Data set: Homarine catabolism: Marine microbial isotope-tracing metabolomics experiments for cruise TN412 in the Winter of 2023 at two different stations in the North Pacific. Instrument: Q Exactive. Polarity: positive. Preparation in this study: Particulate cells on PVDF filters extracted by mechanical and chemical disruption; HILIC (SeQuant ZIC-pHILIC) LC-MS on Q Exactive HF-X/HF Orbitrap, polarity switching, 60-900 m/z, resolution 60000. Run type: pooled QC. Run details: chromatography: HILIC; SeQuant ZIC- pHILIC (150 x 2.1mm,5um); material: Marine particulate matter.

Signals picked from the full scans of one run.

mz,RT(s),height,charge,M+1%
152.082,597,1.8e5,-,-
179.093,597,1.7e5,-,-
125.082,597,1.7e5,-,-
144.102,597,1.6e5,-,-
156.077,597,1.5e5,-,-
138.066,597,1.5e5,-,-
128.082,597,1.4e5,-,-
114.067,597,1.3e5,-,-
153.077,597,1.2e5,-,-
100.051,597,1.2e5,-,-
178.108,597,1.2e5,-,-
166.098,597,1.1e5,-,-
131.082,597,1.1e5,-,-
165.114,597,1.1e5,-,-
111.092,597,1.1e5,-,-
83.015,597,1.0e5,-,-
138.055,597,9.8e4,-,-
109.076,597,9.7e4,-,-
165.077,597,9.7e4,-,-
184.108,597,9.2e4,-,-
162.929,597,8.6e4,-,-
142.061,597,8.5e4,-,-
115.087,597,8.4e4,-,-
124.004,597,8.3e4,-,-
236.113,597,8.2e4,-,-
195.088,597,8.1e4,-,-
358.880,597,7.3e4,-,-
161.082,597,7.0e4,-,-
202.922,597,6.8e4,-,-
96.056,597,6.7e4,-,-
183.029,597,6.6e4,-,-
139.087,597,6.6e4,-,-
102.022,597,6.2e4,-,-
275.091,597,5.7e4,-,-
155.982,597,5.6e4,-,-
101.026,597,5.5e4,-,-
178.963,597,5.2e4,-,-
91.051,597,5.0e4,-,-
350.899,597,4.7e4,-,-
135.067,597,4.6e4,-,-
